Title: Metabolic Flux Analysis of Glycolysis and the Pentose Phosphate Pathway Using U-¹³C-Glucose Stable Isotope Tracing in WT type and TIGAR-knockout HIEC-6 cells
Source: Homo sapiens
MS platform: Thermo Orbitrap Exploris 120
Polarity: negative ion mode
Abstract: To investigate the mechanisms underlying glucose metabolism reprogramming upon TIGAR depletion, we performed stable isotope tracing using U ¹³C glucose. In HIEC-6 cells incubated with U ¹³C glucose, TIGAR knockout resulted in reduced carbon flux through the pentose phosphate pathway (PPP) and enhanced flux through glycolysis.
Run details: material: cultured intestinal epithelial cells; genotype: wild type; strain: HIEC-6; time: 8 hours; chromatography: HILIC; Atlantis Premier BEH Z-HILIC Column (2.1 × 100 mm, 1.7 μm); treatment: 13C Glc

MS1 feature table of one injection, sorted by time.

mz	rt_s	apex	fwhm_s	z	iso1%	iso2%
367.027	210	1.9e5	3	-	-	-
244.094	211	1.8e6	4	1	11	-
217.083	211	3.7e5	2	-	-	-
319.007	211	3.0e5	5	-	-	-
87.973	211	2.3e5	10	-	-	-
174.828	211	1.9e5	4	-	-	-
696.664	211	1.8e5	5	-	-	-
199.072	211	1.8e5	2	-	-	-
329.483	211	1.8e5	6	-	-	-
82.954	211	5.7e5	8	-	-	-
276.932	211	4.7e5	4	-	-	-
211.073	211	1.8e5	5	-	-	-
146.046	211	1.2e6	2	-	-	-
132.868	211	8.7e5	4	-	-	-
283.030	211	4.0e5	5	-	-	-
198.954	211	3.8e5	7	-	-	-
378.149	211	3.3e5	4	-	-	-
271.039	211	3.2e5	4	-	-	-
238.913	211	2.8e5	5	-	-	-
88.040	211	2.6e5	6	-	-	-
179.857	211	2.0e5	5	-	-	-
156.945	211	2.0e5	7	-	-	-
116.035	211	6.9e5	3	-	-	-
223.057	211	4.1e5	4	-	-	-
180.856	211	2.0e5	6	-	-	-
150.887	211	1.8e5	5	-	-	-
325.027	212	1.2e6	6	-	-	-
289.050	212	1.2e6	6	-	-	-
128.892	212	1.0e6	7	1	16	-
159.939	212	7.5e5	5	-	-	-
178.859	212	5.7e5	5	-	-	-
148.053	212	1.9e5	2	-	-	-
293.176	212	1.7e5	8	-	-	-
217.030	212	1.4e6	2	-	-	-
96.970	212	1.2e6	7	-	-	-
114.949	212	6.3e5	5	-	-	-
240.051	212	5.1e5	7	-	-	-
174.861	212	5.0e5	5	-	-	-
182.857	212	3.7e5	5	-	-	-
174.829	212	2.7e5	3	-	-	-
170.832	212	8.5e5	5	-	-	-
165.833	212	5.9e5	2	-	-	-
177.860	212	5.4e5	5	-	-	-
320.062	212	3.3e5	5	-	-	-
182.862	212	3.0e5	6	-	-	-
180.067	212	1.8e5	3	-	-	-
310.998	212	1.7e5	4	-	-	-
379.146	212	1.0e6	6	-	-	-
180.860	212	8.5e5	5	-	-	-
195.906	212	6.0e5	4	-	-	-
165.834	212	5.0e5	3	-	-	-
288.054	212	4.1e5	5	-	-	-
164.072	212	3.0e5	3	-	-	-
89.970	212	2.4e5	11	-	-	-
607.162	212	2.0e5	7	-	-	-
172.827	212	1.9e5	5	-	-	-
203.087	213	1.6e6	2	-	-	-
302.052	213	9.7e5	7	-	-	-
373.125	213	6.4e5	6	-	-	-
160.936	213	4.8e5	4	-	-	-
96.922	213	4.7e5	4	-	-	-
176.859	213	3.6e5	3	-	-	-
118.900	213	2.8e5	6	-	-	-
229.135	213	2.5e5	3	-	-	-
118.927	213	2.5e5	3	-	-	-
114.934	213	2.4e5	7	-	-	-
278.981	213	2.3e5	3	-	-	-
231.803	213	2.2e5	3	-	-	-
234.799	213	2.2e5	3	-	-	-
128.871	213	2.1e5	3	-	-	-
272.883	213	2.0e5	2	-	-	-
285.002	213	8.5e5	3	1	19	-
201.071	213	7.6e5	8	-	-	-
217.854	213	6.8e5	3	-	-	-
117.929	213	4.0e5	6	-	-	-
156.912	213	3.5e5	7	-	-	-
112.896	213	2.9e5	3	-	-	-
674.406	213	2.6e5	2	-	-	-
201.802	213	2.4e5	4	-	-	-
192.911	213	2.3e5	2	-	-	-
240.793	213	2.1e5	2	-	-	-
114.920	213	1.9e5	8	-	-	-
176.895	213	1.8e5	2	-	-	-
138.890	213	1.0e6	4	-	-	-
116.072	213	5.3e5	12	-	-	-
242.790	213	3.7e5	2	-	-	-
616.447	213	2.5e5	2	-	-	-
234.802	213	2.5e5	2	-	-	-
672.409	213	2.1e5	2	-	-	-
199.851	213	2.0e5	4	-	-	-
244.788	213	1.9e5	1	-	-	-
170.833	214	6.4e5	2	-	-	-
323.107	214	5.7e5	4	-	-	-
318.720	214	4.0e5	2	-	-	-
316.723	214	4.0e5	2	-	-	-
179.860	214	3.1e5	4	-	-	-
214.859	214	3.0e5	3	-	-	-
236.799	214	2.6e5	4	-	-	-
688.383	214	2.5e5	2	-	-	-
114.056	214	2.4e5	8	-	-	-
542.515	214	2.2e5	2	-	-	-
538.520	214	1.9e5	1	-	-	-
196.895	214	1.9e5	3	-	-	-
110.899	214	1.8e6	3	-	-	-
153.869	214	1.6e6	2	-	-	-
92.034	214	1.2e6	7	-	-	-
258.764	214	7.0e5	2	-	-	-
256.767	214	6.3e5	2	-	-	-
260.761	214	4.9e5	2	-	-	-
172.830	214	4.8e5	3	-	-	-
706.354	214	4.1e5	2	-	-	-
690.380	214	3.7e5	2	-	-	-
330.700	214	3.5e5	2	-	-	-
614.450	214	3.1e5	1	-	-	-
114.921	214	3.0e5	8	-	-	-
634.419	214	3.0e5	2	-	-	-
540.518	214	2.8e5	2	-	-	-
200.806	214	2.7e5	2	-	-	-
157.863	214	2.6e5	2	-	-	-
314.726	214	2.5e5	2	-	-	-
156.866	214	2.1e5	2	-	-	-
189.882	214	1.8e5	8	-	-	-
89.024	214	1.2e6	5	-	-	-
155.866	214	1.1e6	3	-	-	-
332.697	214	6.4e5	2	-	-	-
1004.081	214	3.2e5	1	-	-	-
484.556	214	3.0e5	2	-	-	-
173.057	214	3.0e5	2	-	-	-
1006.078	214	2.9e5	1	-	-	-
708.351	214	2.6e5	2	-	-	-
558.489	214	2.6e5	2	-	-	-
632.421	214	2.5e5	2	-	-	-
990.104	214	2.4e5	1	-	-	-
986.110	214	2.4e5	1	-	-	-
1002.083	214	2.4e5	1	-	-	-
336.691	214	2.3e5	2	-	-	-
628.427	214	2.2e5	1	-	-	-
154.869	214	2.1e5	4	-	-	-
704.356	214	1.9e5	2	-	-	-
692.377	214	1.9e5	2	-	-	-
130.087	214	8.4e5	7	-	-	-
334.694	214	4.7e5	3	-	-	-
482.559	214	3.4e5	2	-	-	-
630.424	214	2.9e5	2	-	-	-
480.562	214	2.3e5	2	-	-	-
554.494	214	2.3e5	2	-	-	-
780.287	214	2.2e5	1	-	-	-
221.842	214	2.1e5	1	-	-	-
988.107	214	2.1e5	2	-	-	-
406.629	214	1.8e5	1	-	-	-
167.939	214	1.7e5	7	-	-	-
112.922	215	5.3e5	10	-	-	-
210.931	215	3.9e5	6	-	-	-
146.046	215	1.5e6	1	-	-	-
75.009	215	1.4e6	1	-	-	-
74.024	215	8.8e5	1	-	-	-
118.041	215	8.7e5	1	-	-	-
116.035	215	7.4e5	1	-	-	-
112.986	215	6.1e5	2	-	-	-
85.004	215	4.4e5	21	-	-	-
98.949	215	4.2e5	4	-	-	-
187.885	215	2.3e5	4	-	-	-
280.812	215	1.8e5	1	-	-	-
83.025	215	1.7e5	2	-	-	-
167.066	215	4.5e5	2	-	-	-
213.926	215	2.5e5	5	-	-	-
105.038	215	1.1e6	1	-	-	-
211.929	215	7.3e5	5	-	-	-
71.014	215	5.8e5	2	-	-	-
191.984	215	4.5e5	3	-	-	-
116.972	215	3.1e5	3	-	-	-
306.853	216	2.4e5	2	-	-	-
402.833	216	2.2e5	3	-	-	-
404.830	216	2.0e5	2	-	-	-
600.784	216	1.7e5	3	-	-	-
304.856	216	2.6e5	3	-	-	-
598.787	216	2.0e5	2	-	-	-
698.761	216	1.8e5	2	-	-	-
426.877	217	8.6e5	4	1	10	64
662.767	217	1.9e5	10	-	-	-
760.743	217	1.8e5	9	-	-	-
328.900	217	1.4e6	3	1	7	47
622.831	217	5.6e5	3	1	16	70
524.854	217	5.1e5	4	1	14	60
332.953	217	3.9e5	10	1	16	42
230.923	217	3.9e5	4	-	-	-
528.907	217	2.8e5	4	-	-	-
728.879	217	2.2e5	4	1	24	-
918.760	217	2.1e5	3	1	25	54
433.925	217	1.7e5	3	-	-	-
646.876	217	1.7e6	3	1	17	46
744.853	217	8.6e5	3	1	20	54
123.048	217	7.5e5	3	-	-	-
191.984	217	4.9e5	2	1	8	-
720.808	217	4.6e5	3	1	22	68
818.786	217	3.5e5	3	1	29	85
940.806	217	1.9e5	2	1	26	71
842.830	218	5.0e5	3	1	24	57
113.024	218	5.3e5	4	-	-	-
191.984	218	5.3e5	1	-	-	-
179.056	218	4.9e5	5	-	-	-
167.066	219	8.7e5	2	-	-	-
76.040	219	4.3e5	4	-	-	-
161.046	219	2.3e5	7	-	-	-
183.061	219	1.7e5	5	-	-	-
191.984	219	5.6e5	1	-	-	-
85.029	219	5.2e5	5	-	-	-
105.038	220	1.7e6	4	-	-	-
123.048	220	1.2e6	3	-	-	-
113.024	220	7.4e5	2	1	6	-
149.055	220	6.1e5	6	-	-	-
179.056	220	4.8e5	4	-	-	-
90.019	220	4.4e5	3	-	-	-
101.024	220	4.4e5	6	-	-	-
136.052	220	4.0e5	5	-	-	-
119.035	220	3.1e5	6	-	-	-
379.146	220	2.3e5	4	-	-	-
71.014	220	7.8e5	3	1	7	12
244.094	220	6.3e5	2	-	-	-
100.031	220	3.8e5	6	-	-	-
87.027	220	3.2e5	6	-	-	-
103.022	220	2.5e5	6	-	-	-
245.097	220	1.9e5	3	-	-	-
154.062	220	1.8e5	6	-	-	-
215.033	220	6.0e5	3	-	-	-
269.079	220	2.7e5	6	-	-	-
89.024	220	1.8e6	2	-	-	-
105.038	221	1.4e6	1	-	-	-
201.025	221	4.1e5	9	-	-	-
173.057	221	3.5e5	4	-	-	-
123.048	221	1.1e6	2	-	-	-
158.998	221	3.3e5	7	-	-	-
89.024	222	1.5e6	2	-	-	-
132.946	223	9.1e5	2	1	3	-
784.788	223	4.6e5	5	-	-	-
746.851	223	4.1e5	3	1	17	-
842.830	223	3.5e5	3	1	26	63
136.052	223	2.6e5	2	-	-	-
980.742	223	1.8e5	4	1	31	-
548.899	223	1.5e6	4	1	14	41
105.038	223	1.1e6	2	-	-	-
744.853	223	6.8e5	3	-	-	-
882.765	223	3.0e5	5	1	24	84
338.969	223	1.9e5	4	-	-	-
646.876	223	1.4e6	3	1	17	-
431.928	223	9.2e5	9	1	11	-
333.951	223	8.4e5	10	1	7	9
529.904	223	7.2e5	4	1	23	27
353.948	223	5.6e5	4	-	-	-
408.911	223	2.3e5	5	-	-	-
128.035	223	1.4e6	4	-	-	-
434.948	223	8.3e5	4	1	14	20
238.994	223	7.0e5	5	1	9	10
686.811	223	5.7e5	9	1	16	57
630.902	223	3.7e5	4	1	15	38
588.834	223	3.6e5	9	1	14	52
786.786	223	2.4e5	9	1	30	41
255.971	223	2.1e5	4	-	-	-
728.879	223	2.1e5	4	1	22	51
336.971	224	1.2e6	4	-	-	-
191.984	224	5.7e5	3	-	-	-
430.930	224	2.8e5	5	-	-	-
310.934	224	2.5e5	3	-	-	-
604.865	224	1.7e5	4	-	-	-
532.925	224	3.6e5	4	1	18	37
208.119	224	2.8e5	2	-	-	-
191.984	224	6.6e5	4	-	-	-
86.007	224	3.2e5	1	-	-	-
513.930	224	1.9e5	7	-	-	-
320.997	224	1.8e5	3	-	-	-
245.984	225	3.4e5	3	1	10	-
112.922	225	2.8e5	16	-	-	-
118.051	225	2.7e5	2	-	-	-
221.031	225	6.9e5	2	1	6	92
208.119	225	4.6e5	1	1	12	-
119.017	225	4.3e5	2	1	8	-
230.010	225	2.3e5	3	-	-	-
299.065	225	2.1e5	4	-	-	-
74.025	225	1.7e5	8	-	-	-
86.007	225	7.1e5	3	1	3	-
70.984	225	6.8e5	3	-	-	-
98.949	225	4.4e5	2	-	-	-
334.978	225	4.1e5	2	1	8	-
86.025	225	2.8e5	4	-	-	-
212.023	225	2.7e5	2	-	-	-
98.025	225	2.6e5	4	-	-	-
134.047	226	2.4e5	18	-	-	-
298.130	226	2.0e5	5	-	-	-
83.025	226	1.9e5	5	-	-	-
248.959	226	2.3e5	3	-	-	-
134.895	227	5.9e5	2	-	-	-
128.035	227	1.2e6	3	-	-	-
116.972	227	3.7e5	2	-	-	-
98.949	227	5.0e5	4	-	-	-
165.837	227	2.3e5	2	-	-	-
160.936	228	3.7e5	1	-	-	-
159.939	228	3.4e5	7	-	-	-
236.953	228	3.0e5	6	-	-	-
132.946	228	4.4e5	4	-	-	-
116.972	228	4.9e5	2	-	-	-
160.935	229	4.0e5	2	-	-	-
89.024	229	4.6e5	2	-	-	-
117.929	229	4.3e5	1	-	-	-
92.928	230	2.6e5	3	-	-	-
168.989	230	4.2e5	3	-	-	-
118.970	230	2.2e5	4	-	-	-
217.003	230	6.1e5	21	-	-	-
116.972	230	6.4e5	3	-	-	-
118.970	231	2.2e5	2	-	-	-
132.900	231	2.2e5	2	-	-	-
187.885	231	1.8e5	6	-	-	-
195.906	231	3.2e5	5	-	-	-
98.949	231	4.4e5	4	-	-	-
160.936	231	4.2e5	3	-	-	-
94.925	231	1.8e5	5	-	-	-
132.900	232	4.5e5	1	-	-	-
132.030	232	3.2e5	1	-	-	-
173.057	232	5.3e5	1	-	-	-
114.949	232	4.6e5	2	-	-	-
173.093	232	2.4e5	3	-	-	-
114.934	232	2.3e5	8	-	-	-
162.842	232	1.9e5	7	-	-	-
295.050	233	1.4e6	2	1	10	30
135.895	233	1.0e6	1	1	5	-
311.024	233	7.8e5	2	-	-	-
338.043	233	6.5e5	1	-	-	-
313.021	233	3.7e5	2	-	-	-
322.069	233	1.7e6	2	1	7	-
451.009	233	1.7e5	2	-	-	-
327.131	233	1.3e6	2	-	-	-
452.007	233	2.9e5	2	-	-	-
192.856	233	2.3e5	1	-	-	-
641.091	233	2.1e5	3	-	-	-
128.035	233	1.4e6	5	-	-	-
114.949	233	6.0e5	7	-	-	-
132.030	233	5.0e5	2	-	-	-
595.149	233	4.3e5	3	-	-	-
99.926	233	3.8e5	4	-	-	-
330.989	233	2.3e5	1	-	-	-
239.060	233	1.8e5	17	-	-	-
335.069	234	1.4e6	5	1	13	-
371.979	234	2.5e5	2	-	-	-
155.046	234	2.2e5	4	-	-	-
243.047	234	2.1e5	2	-	-	-
579.207	234	1.8e5	1	-	-	-
515.142	234	1.4e6	4	1	13	-
773.227	234	1.1e6	4	-	-	-
353.032	234	8.8e5	4	-	-	-
355.028	234	4.3e5	4	-	-	-
531.110	234	3.0e5	3	-	-	-
102.020	234	3.0e5	3	-	-	-
300.944	234	2.8e5	5	-	-	-
143.916	234	1.9e5	2	-	-	-
477.176	234	1.9e5	3	-	-	-
354.030	234	1.2e6	4	-	-	-
338.016	234	9.2e5	3	-	-	-
532.107	234	6.5e5	4	1	24	-
789.201	234	6.4e5	3	1	33	-
757.253	234	6.4e5	4	-	-	-
339.013	234	5.5e5	3	-	-	-
85.579	234	4.5e5	3	-	-	-
283.264	234	3.8e5	27	-	-	-
341.969	234	3.8e5	2	-	-	-
370.959	234	3.4e5	4	-	-	-
499.178	234	3.1e5	5	-	-	-
775.223	234	3.1e5	3	-	-	-
494.193	234	2.5e5	1	-	-	-
236.844	234	2.5e5	3	-	-	-
705.173	234	2.3e5	2	-	-	-
1033.306	234	2.3e5	3	-	-	-
1027.298	234	2.3e5	4	-	-	-
253.144	234	2.1e5	2	-	-	-
611.123	234	2.0e5	4	-	-	-
82.954	234	1.8e5	5	-	-	-
79.956	234	1.2e6	3	-	-	-
79.957	234	1.0e6	3	-	-	-
130.087	234	4.8e5	10	-	-	-
1011.324	234	3.6e5	3	-	-	-
156.945	234	2.6e5	7	-	-	-
89.024	235	6.7e5	8	-	-	-
92.034	235	4.2e5	11	-	-	-
175.962	235	2.7e5	3	-	-	-
281.098	235	2.7e5	3	-	-	-
607.160	235	2.3e5	4	-	-	-
504.050	235	2.2e5	3	-	-	-
134.047	235	2.1e5	11	-	-	-
240.084	235	2.1e5	3	-	-	-
173.057	235	1.5e6	3	1	21	-
209.077	235	1.3e6	2	-	-	-
272.982	235	4.2e5	3	-	-	-
209.155	235	3.6e5	8	-	-	-
237.338	235	3.1e5	3	-	-	-
511.219	235	2.2e5	3	-	-	-
93.021	235	1.8e5	4	-	-	-
201.071	235	1.1e6	3	-	-	-
108.029	235	1.1e6	4	-	-	-
447.176	235	9.2e5	2	-	-	-
335.022	235	6.1e5	3	-	-	-
411.155	235	4.1e5	2	-	-	-
735.271	235	3.3e5	2	-	-	-
